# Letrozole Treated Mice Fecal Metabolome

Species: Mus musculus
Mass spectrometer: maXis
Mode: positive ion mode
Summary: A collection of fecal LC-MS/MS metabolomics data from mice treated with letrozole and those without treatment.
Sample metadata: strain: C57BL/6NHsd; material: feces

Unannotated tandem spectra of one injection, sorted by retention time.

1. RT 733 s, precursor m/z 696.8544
99.0763:44 115.0694:45 117.0855:59 133.0813:22 157.1176:70 175.1291:100 215.1572:18 226.9463:36 233.1714:79 235.1599:25 251.1800:24 266.1718:23 291.2138:44 331.2110:20 337.1023:24 349.2591:26 353.2505:18 354.8886:18 367.2672:20 373.2324:20 375.2284:26 393.2762:18 411.2896:23 429.2733:18 433.2743:40 447.2842:31 449.3106:18 467.3021:25 491.3144:27 505.3339:40 549.3700:26 563.3738:32 608.4064:20 621.4218:30 665.4429:32 679.4620:36

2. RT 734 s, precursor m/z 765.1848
99.0761:24 115.0723:38 117.0830:21 157.1174:82 159.1346:26 175.1298:86 186.1209:39 216.9218:18 233.1714:100 291.2136:18 303.2040:18 313.1990:19 351.2219:41 389.2502:45 422.8779:26 438.2818:75 447.2855:40 453.3000:19 458.3065:19 467.3052:48 505.3344:27 525.3459:22 525.8517:23 540.8711:22 554.8657:28 585.3788:18 621.4164:27 622.4223:25 623.3929:22 657.9606:19 679.4559:24 710.4706:20 737.4760:30 738.5106:22 763.5267:27 765.1867:83

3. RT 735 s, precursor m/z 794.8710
87.0408:27 99.0751:24 117.0850:77 157.1153:40 158.9606:24 159.1383:19 173.0944:47 175.1285:90 215.1430:35 226.9525:23 233.1723:94 244.1596:21 247.8252:25 255.1530:19 264.1807:19 267.1747:19 283.1744:35 291.2174:34 325.2140:24 349.2580:22 371.2489:19 375.2352:19 411.2957:20 447.2839:19 483.7954:21 490.3130:30 621.4142:22 628.4056:20 654.4132:20 679.4559:28 723.4896:24 783.5101:21 790.8878:20 792.5516:54 792.8719:29 794.8657:100

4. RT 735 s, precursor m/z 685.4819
99.0769:15 115.0709:21 117.0866:52 157.0977:23 157.1159:32 166.1202:15 175.1301:95 176.1297:17 186.1194:28 215.1465:30 226.9479:17 233.1707:100 244.1636:28 273.1881:29 291.2106:29 302.2009:16 313.2681:17 331.2085:20 349.2575:21 351.2249:14 371.2330:21 380.2444:25 380.7470:20 389.2520:23 390.2514:18 447.2891:58 467.3038:50 504.3191:17 505.3335:81 525.3508:15 563.3827:22 621.4200:63 671.4349:14 679.4572:37 680.4634:26 682.1937:14

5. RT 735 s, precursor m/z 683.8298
99.0755:12 115.0723:12 117.0880:64 157.1187:37 175.1303:35 186.1216:30 215.1588:13 224.1675:10 233.1717:62 244.1617:15 291.2228:12 313.2069:10 331.2072:13 337.1044:40 338.1064:48 349.2626:10 365.1324:78 366.1389:100 367.1402:27 371.2401:11 389.2523:31 407.2978:10 409.2672:11 438.2833:15 447.2882:38 448.2944:11 467.3152:10 496.8243:13 503.3188:13 505.3319:25 563.3690:28 621.4153:33 622.4084:10 679.4643:33 680.4610:14 681.1646:13

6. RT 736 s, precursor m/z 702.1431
87.0401:26 115.0719:25 117.0865:49 157.1178:28 175.1308:63 186.1228:26 208.1318:22 226.9467:57 233.1748:48 291.2141:32 313.1961:21 362.9241:26 365.1341:23 375.2344:35 389.2470:25 409.2580:28 430.9164:31 431.2697:28 438.2973:23 447.2859:30 460.2900:22 460.7973:20 467.3050:27 489.3243:22 491.3127:35 496.3301:17 505.3310:38 549.3645:20 563.3725:40 564.3757:22 607.3938:17 608.3891:17 621.4147:31 665.4465:22 679.4701:27 702.1498:100

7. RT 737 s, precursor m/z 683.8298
99.0747:18 115.0739:12 117.0876:45 157.1175:20 175.1304:58 186.1210:15 215.1433:17 233.1727:60 244.1650:16 273.1916:20 291.2144:41 331.2058:17 337.1032:55 338.1080:48 339.1082:23 349.2560:12 365.1332:72 366.1357:100 367.1389:67 389.2511:43 390.2545:13 409.2670:20 438.2870:17 447.2897:42 448.2990:13 467.3083:18 496.3203:12 503.3214:17 504.3373:13 505.3293:45 563.3730:69 564.3764:22 621.4139:33 622.4223:18 679.4581:38 680.4567:23

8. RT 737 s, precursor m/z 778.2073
115.0716:42 117.0873:65 157.1180:51 158.0856:18 158.1215:21 159.1358:37 175.1288:92 186.1204:23 197.1112:18 206.1399:15 215.1417:15 215.1665:23 226.9520:28 233.1726:100 245.1537:16 264.1829:17 267.1644:18 288.6928:16 388.2445:15 407.2969:25 412.7736:15 432.2588:17 435.2578:18 447.2969:28 448.3029:16 465.3490:22 475.2891:15 505.3261:16 549.3509:17 607.3981:16 621.4178:15 623.4035:15 665.4414:17 681.4471:15 725.4678:16 778.1981:34

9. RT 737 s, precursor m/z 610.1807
115.0701:6 155.0983:7 167.0537:8 175.1265:6 200.9549:22 215.1565:7 216.9218:6 226.9467:29 239.0861:18 240.1026:6 248.1636:6 299.0548:22 300.0600:7 303.9473:6 322.2032:6 336.9293:11 337.1036:49 338.1132:8 355.0683:100 356.0694:41 357.0630:12 365.1320:8 373.0780:13 374.0788:22 375.0695:6 379.2430:7 416.0321:9 431.2886:9 463.2986:9 476.9176:6 479.2833:6 495.3372:7 540.9830:8 601.2562:7 605.4250:6 610.1750:23

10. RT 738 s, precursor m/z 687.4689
115.0699:25 117.0872:42 175.1296:32 186.1210:22 197.1084:19 215.1478:24 226.9524:20 233.1709:55 234.1743:19 244.1625:21 255.1544:19 273.1879:32 291.2150:31 302.2027:20 313.1923:27 313.2763:23 360.2468:16 380.2397:21 380.7514:32 389.2460:49 409.2613:47 438.2874:55 438.7938:17 447.2919:41 487.8280:19 496.3261:25 496.8259:17 505.3390:35 554.3629:19 563.3641:32 583.3892:21 621.4139:48 679.4561:52 680.4611:24 685.4686:17 687.4670:100

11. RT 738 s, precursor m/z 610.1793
97.0610:10 117.0892:15 157.1194:16 165.0990:9 172.1043:9 175.1289:9 186.1234:15 200.9532:10 215.1486:8 218.9183:15 225.0321:13 226.9515:15 239.0913:22 299.0582:50 300.0583:10 336.9255:15 337.1027:17 337.1386:8 355.0673:100 356.0759:20 357.0685:32 364.2386:9 365.1223:8 371.0856:8 373.0804:11 376.0783:8 416.0304:8 438.7905:9 441.9435:9 489.0443:11 505.3327:9 555.3645:9 569.3710:8 582.3850:12 607.4067:10 610.1833:17

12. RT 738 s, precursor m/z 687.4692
115.0719:31 117.0859:48 157.1160:32 175.1302:34 186.1212:31 215.1501:21 226.9521:23 228.8054:18 233.1713:61 267.1748:23 273.1855:23 291.2153:41 313.1962:37 353.2290:14 371.2362:26 380.2461:17 389.2568:35 409.2650:29 409.7640:16 438.2858:44 438.7803:34 447.2932:74 467.3013:43 467.8090:19 487.3207:21 496.3215:29 505.3342:46 525.3634:17 554.8657:17 563.3759:39 564.3862:17 621.4116:47 622.4152:39 679.4626:55 680.4535:30 687.4667:100

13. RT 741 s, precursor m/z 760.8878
99.0745:27 115.0718:55 117.0881:78 157.1197:59 166.1234:18 175.1290:65 197.1119:18 226.9495:21 233.1719:100 234.1736:22 244.1644:18 267.1765:18 273.1820:20 274.1765:16 291.2152:37 313.2053:15 331.2209:30 349.2538:19 351.2315:17 352.8949:22 380.2450:18 389.2474:18 409.2876:16 419.2633:20 420.8793:24 445.2279:34 447.3015:26 467.3084:17 467.8083:17 505.3290:49 525.3543:18 563.4028:16 623.4040:22 679.4545:30 737.5025:37 739.4885:23

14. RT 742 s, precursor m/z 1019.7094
99.0741:15 117.0867:18 157.1185:20 175.1322:23 233.1768:21 244.1634:17 264.1780:13 292.2152:21 302.2026:32 389.2677:13 407.2547:16 408.3026:15 427.7909:14 430.9174:15 505.3349:26 563.3683:19 593.4325:15 687.1275:16 737.4980:14 737.5232:15 738.5019:22 777.5340:13 796.5477:16 812.8710:14 853.5635:17 887.6125:13 911.6416:25 969.6838:14 1008.7077:15 1015.7506:17 1016.2270:40 1016.7238:100 1017.2291:87 1017.6953:17 1017.7637:34 1019.7204:52

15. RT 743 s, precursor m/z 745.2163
99.0765:36 103.0722:12 115.0684:16 117.0856:78 133.0797:11 157.1184:16 159.1340:13 166.1223:10 175.1295:100 191.1138:14 215.1536:10 223.8045:10 226.9496:26 233.1707:49 291.2163:17 302.2060:14 308.2345:12 337.1043:13 349.2495:22 389.2523:12 405.2445:11 426.2812:12 447.2901:14 447.3249:11 453.2825:15 463.2851:11 465.3305:10 475.3075:17 545.3710:14 621.4174:16 638.4266:10 687.1367:11 701.4738:10 702.1602:13 709.4709:13 737.4924:14

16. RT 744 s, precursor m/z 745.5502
87.0383:24 117.0853:46 157.1194:40 175.1274:64 197.1120:25 197.1475:14 215.1466:24 226.9522:36 233.1729:100 234.1725:24 255.1517:30 273.1940:14 291.2331:14 302.2039:16 336.9221:14 337.1042:16 349.2543:21 362.9240:23 388.2360:16 405.2425:18 409.2715:15 430.9167:22 438.2878:14 475.8087:18 491.3393:14 521.3315:15 530.8679:15 563.3814:17 579.3749:20 621.4170:16 637.4255:25 651.4308:16 679.4615:24 687.4745:14 702.1394:20 709.4792:15

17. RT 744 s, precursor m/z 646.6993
115.0704:4 117.0861:14 133.0835:7 175.1285:10 177.1065:5 216.9215:5 291.2254:5 336.1775:5 337.1039:100 338.0990:5 360.7423:4 371.2440:8 412.2574:5 435.7949:4 440.9227:4 475.2939:4 533.3483:4 581.3472:4

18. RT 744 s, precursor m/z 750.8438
87.0384:25 115.0734:26 117.0861:45 157.1223:35 175.1283:55 179.1122:18 186.1252:15 233.1731:32 234.1832:16 244.1686:20 255.1518:16 267.1887:16 291.8476:17 327.2079:14 330.1978:15 349.2555:16 349.8964:16 371.2416:16 377.2467:20 381.2358:21 389.2391:15 424.2603:15 433.2706:19 446.2748:18 447.2954:16 448.3253:15 503.3134:16 518.3516:15 533.3359:15 533.8398:14 621.4062:19 679.4520:15 695.4518:25 723.4822:17 748.5314:18 750.8383:100

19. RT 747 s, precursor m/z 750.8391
102.0863:25 115.0736:40 117.0848:26 175.1336:78 191.1219:30 206.1320:27 208.1337:32 215.1585:36 233.1705:66 249.1698:25 255.1410:26 291.2144:28 338.9035:25 374.2381:28 380.2459:26 389.2441:41 438.2914:30 446.2835:25 447.2880:28 463.2862:28 467.3024:25 487.3236:27 504.3282:42 505.3285:47 521.3214:34 561.3586:25 562.8760:28 593.3853:32 621.4152:34 641.4333:25 658.9060:27 679.4506:38 737.5067:41 748.4941:29 748.8608:31 750.8427:100

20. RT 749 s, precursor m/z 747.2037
115.0707:25 117.0885:55 118.0868:18 157.1190:46 158.1241:18 159.1342:15 166.1253:29 175.1296:100 176.1323:20 215.1591:27 233.1710:89 234.1750:24 273.1898:20 289.1581:20 291.2151:62 292.2178:15 389.2493:22 405.2443:18 446.2805:26 446.7800:19 447.2929:25 453.2943:26 463.2866:20 491.3109:16 504.3191:17 521.3240:18 533.3445:17 545.3605:19 562.8745:18 563.3755:25 583.8974:15 621.4117:22 637.4086:23 679.4606:27 695.4692:16 737.4996:19

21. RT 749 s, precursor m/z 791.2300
151.1442:12 157.1170:54 175.1272:100 186.1203:13 202.1161:12 215.1449:20 216.1567:13 216.9343:12 226.9523:18 233.1737:33 239.1507:12 273.1860:13 291.2155:15 331.2289:19 347.2299:14 351.9274:12 363.2065:12 407.3015:15 410.8535:14 420.8823:23 421.2390:12 425.2554:19 445.2315:22 447.2845:15 512.3215:13 519.2826:12 569.3887:13 595.3746:16 621.4115:14 653.4222:19 679.4625:14 712.4559:14 718.5179:12 727.4518:12 756.1894:14 764.8551:15

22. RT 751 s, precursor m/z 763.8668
99.0778:22 115.0708:34 117.0880:68 157.1206:40 159.1341:19 175.1304:100 177.1098:24 186.1190:31 197.1126:26 215.1426:45 226.9509:30 233.1724:88 235.1540:21 244.1599:23 273.1856:31 274.1694:41 291.2174:33 331.2167:28 390.2541:18 391.2315:31 409.2649:26 438.2862:24 438.7860:24 447.2909:39 449.2706:27 467.8076:19 505.3376:48 554.8605:19 565.3607:23 621.4192:29 623.3939:26 679.4615:36 681.4444:19 737.5105:47 739.4713:29 763.8708:24

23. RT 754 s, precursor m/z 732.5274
115.0709:26 117.0871:83 157.1188:51 159.1353:17 175.1306:100 186.1215:14 206.1345:15 219.1563:17 226.9485:35 230.1449:17 233.1705:73 234.1752:34 255.1522:15 288.1890:17 291.2140:33 331.2163:23 361.2222:16 366.2319:21 380.2599:17 407.2982:26 419.2646:19 430.9102:14 433.2819:14 447.2849:24 453.2953:17 477.2971:22 505.3351:15 511.3310:18 563.3745:27 593.3926:29 621.4143:16 651.4318:26 679.4607:25 709.4600:32 710.4786:15 723.4853:22

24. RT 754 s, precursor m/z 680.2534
117.0864:5 175.1302:5 233.1725:5 337.1021:51 338.1046:12 365.1342:100 366.1376:29 447.2866:6 505.3365:4

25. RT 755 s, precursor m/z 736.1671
81.0651:20 115.0716:30 117.0847:38 157.1186:41 175.1288:100 179.1071:26 197.1135:19 215.1423:22 215.1612:19 226.9502:61 233.1741:49 234.1764:22 331.2059:20 362.9229:38 389.2556:40 419.2588:25 429.2812:26 430.9133:36 447.2887:29 453.2914:65 453.7950:21 467.3014:24 477.2988:42 477.3514:20 497.3307:24 505.3325:26 511.3367:21 563.3694:23 593.3937:24 607.4062:19 679.4547:22 680.4655:19 681.4667:22 709.4731:21 733.8325:28 736.1725:86

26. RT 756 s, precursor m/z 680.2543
233.1719:5 337.1026:43 338.1073:8 365.1339:100 366.1373:19 447.2884:5 495.2672:5 551.3277:6 607.3890:7

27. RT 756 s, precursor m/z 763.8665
97.0603:22 115.0719:63 117.0874:98 157.1191:58 175.1291:100 176.1319:23 177.1078:21 185.1137:24 215.1405:23 215.1597:29 226.9462:28 233.1709:88 244.1638:27 245.1590:22 286.8622:24 291.2099:51 313.1948:26 389.2514:43 409.2619:24 447.2921:53 449.2740:35 467.3005:26 468.2975:21 496.3267:23 505.3380:30 507.3090:21 553.3687:22 554.3711:21 563.3696:30 621.4241:27 622.4233:23 679.4603:29 681.4410:26 737.4970:33 738.4863:20 739.4822:38

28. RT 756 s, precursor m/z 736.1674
115.0712:28 117.0862:53 135.0983:17 157.1187:31 175.1312:28 176.1299:15 186.1228:20 215.1455:27 233.1730:61 273.1860:17 315.8855:16 352.8960:18 357.2317:19 362.9278:22 365.1408:23 375.2371:17 389.2512:16 395.2488:24 409.2642:26 424.2681:24 430.9039:39 433.2777:18 438.2789:33 447.2853:27 460.2985:20 477.3089:15 482.3098:30 535.3413:26 540.3612:18 540.8580:25 620.4302:16 651.4313:23 709.4640:16 710.4669:27 734.2003:17 736.1689:100

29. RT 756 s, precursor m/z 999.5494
337.1031:100 338.1076:19 685.4354:22 686.4431:4

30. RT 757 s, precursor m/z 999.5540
337.1033:100 338.1054:18 685.4363:12 686.4460:6

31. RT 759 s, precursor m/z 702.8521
115.0716:24 117.0886:42 157.1196:13 158.1235:11 175.1313:8 197.1189:8 215.1569:7 226.9499:38 233.1703:33 247.8281:8 273.2028:10 282.1535:8 291.2138:16 337.1005:9 342.9207:8 362.9264:35 365.1345:100 389.2908:9 409.2658:11 430.9089:19 438.2783:14 445.2760:11 467.8056:11 505.3257:24 542.3301:8 547.8676:8 554.8729:9 563.3771:22 578.3723:8 603.3945:9 621.4139:9 665.4612:9 679.4469:15 680.4643:13 685.4368:8 686.4261:9

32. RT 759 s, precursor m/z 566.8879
89.0813:4 158.9608:21 216.9176:8 226.9483:100 227.9460:6 273.0850:4 283.1679:5 292.8604:6 294.9343:7 309.3218:4 337.0970:4 338.1086:6 362.9195:11 365.1364:5 415.1219:5 419.2640:5 431.2779:6 438.2840:4 505.8329:4 563.3763:4

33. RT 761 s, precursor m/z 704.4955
89.0544:6 115.0681:5 117.0855:6 157.1198:7 175.1297:6 226.9479:26 233.1679:9 291.2087:5 362.9245:5 365.1340:100 365.1999:5 366.1341:16 430.9163:15 447.2886:4 563.3815:6 701.4765:8 702.4774:5

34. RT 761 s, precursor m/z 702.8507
115.0723:17 117.0878:26 133.0829:12 157.1186:9 173.1044:10 175.1317:30 186.1166:9 215.1444:12 226.9448:58 228.1445:9 233.1741:49 272.1704:9 273.1839:18 291.2159:16 309.2156:12 329.7258:9 332.2293:11 349.2477:13 362.9208:16 365.1334:100 389.2498:13 396.2390:8 430.9124:34 434.2775:10 446.2742:14 447.2851:14 505.3340:20 527.8633:10 563.3625:8 621.4205:12 666.9785:12 677.4492:9 679.4572:19 680.4651:13 681.4415:11 685.4371:12

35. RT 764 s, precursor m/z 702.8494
99.0747:8 101.0685:8 117.0871:24 133.0869:10 157.1146:18 175.1305:35 186.1236:11 215.1451:8 226.9465:40 233.1720:27 234.1813:8 244.1677:23 273.1783:12 291.2174:15 292.2200:9 298.9738:10 362.9223:37 365.1364:100 367.2620:8 380.2406:11 389.2512:19 409.2606:22 430.9099:32 438.2902:10 447.2888:31 448.3065:11 466.3111:9 505.3341:20 509.2917:10 561.3654:10 563.3737:17 582.3879:10 621.4171:14 622.4311:12 649.4435:8 679.4505:11

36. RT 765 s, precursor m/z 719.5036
99.0778:16 115.0750:30 117.0865:68 157.1180:43 175.1302:100 177.1118:15 179.1115:22 208.1363:19 233.1717:63 244.1613:38 247.8296:24 273.1990:22 291.2162:32 302.2055:18 337.1026:19 371.2422:16 375.2278:19 380.2423:19 389.2505:28 429.2751:22 431.2784:32 433.2809:38 438.2888:18 447.2903:17 448.2918:23 460.2932:15 467.3132:18 491.3123:27 505.3307:38 549.3589:22 561.3647:15 563.3788:34 621.4269:18 622.4207:15 679.4581:22 680.4710:26

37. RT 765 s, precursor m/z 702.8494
99.0761:10 115.0715:9 117.0879:33 133.0840:14 157.1194:34 175.1291:25 177.1092:17 186.1197:17 193.1429:9 215.1542:13 226.9481:41 233.1739:44 251.1875:9 255.1557:14 267.1735:9 273.1913:12 291.2176:26 293.6846:7 313.1957:9 331.2147:8 362.9235:22 365.1347:100 389.2554:12 409.2710:9 430.9169:30 447.2863:19 448.3079:13 489.7678:8 505.3300:27 545.3589:9 547.3682:8 564.3826:9 621.4213:22 635.4107:10 679.4636:12 681.4891:7

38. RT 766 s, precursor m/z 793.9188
115.0709:22 117.0861:67 157.1193:38 159.1365:20 175.1298:100 206.1372:25 215.1403:36 216.9182:17 226.9455:21 233.1705:88 267.1697:17 291.2250:27 295.2037:17 309.2365:14 310.2047:14 329.2343:16 331.2433:19 352.8949:14 354.8937:20 383.2621:13 389.2489:14 410.8571:21 417.2582:17 460.3048:16 468.2950:13 496.3604:13 527.3474:16 552.8771:13 563.3730:21 609.9184:16 610.9139:18 651.4353:15 665.4405:14 679.4664:14 737.5113:19 749.5501:15

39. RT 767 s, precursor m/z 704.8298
117.0858:12 175.1297:5 215.1482:6 226.9509:8 233.1736:9 362.9232:6 365.1339:100 366.1338:11 389.2462:6 430.9045:5 447.2837:5 503.3188:4 505.3322:7 554.3612:4 563.3764:6 621.4211:6 679.4508:5 680.4644:4

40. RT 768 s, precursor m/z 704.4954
115.0715:7 117.0871:15 175.1287:15 226.9476:8 233.1693:16 234.1735:4 291.2112:4 331.2222:5 362.9173:9 365.1343:100 366.1399:15 389.2485:6 430.9115:7 438.2812:6 447.2891:11 505.3319:6 563.3718:5 621.4100:7 679.4535:6 680.4594:6
